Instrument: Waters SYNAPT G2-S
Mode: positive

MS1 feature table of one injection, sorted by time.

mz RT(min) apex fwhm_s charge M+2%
149.084 9.87 4.4e2 24 - -
167.080 9.87 4.3e2 96 - -
343.171 9.87 3.8e2 56 - -
164.083 9.87 3.3e2 48 - -
692.831 9.87 3.3e2 144 - -
136.023 9.87 2.9e2 28 - -
153.066 9.87 2.7e2 44 - -
192.112 9.87 2.5e2 28 - -
123.102 9.87 2.2e2 39 - -
413.324 9.94 1.1e3 24 - -
174.082 9.94 1.0e3 163 - -
181.096 9.94 3.8e2 229 - -
150.091 9.94 3.5e2 39 - -
141.067 9.94 2.7e2 64 - -
175.085 9.94 2.7e2 64 - -
504.846 9.94 2.4e2 47 - -
269.135 9.94 2.2e2 20 - -
191.029 9.94 2.1e2 44 - -
378.821 9.94 1.8e2 33 - -
261.131 10.00 1.3e3 92 - -
139.098 10.00 6.3e2 44 - -
137.072 10.00 5.6e2 59 - -
259.115 10.00 5.1e2 75 - -
327.101 10.00 4.3e2 36 - -
447.102 10.00 4.1e2 15 - -
299.147 10.00 2.7e2 48 - -
263.125 10.00 2.4e2 24 - -
228.233 10.00 2.0e2 28 - -
180.081 10.00 1.9e2 28 - -
379.112 10.06 7.8e2 15 - -
178.122 10.06 4.5e2 67 - -
139.087 10.06 4.4e2 41 - -
161.108 10.06 3.0e2 106 - -
120.081 10.06 3.0e2 75 - -
141.103 10.06 2.2e2 47 - -
245.151 10.06 2.2e2 35 - -
239.089 10.14 9.4e2 72 - -
383.312 10.14 7.0e2 28 - -
339.287 10.14 5.5e2 24 - -
193.132 10.14 4.5e2 33 - -
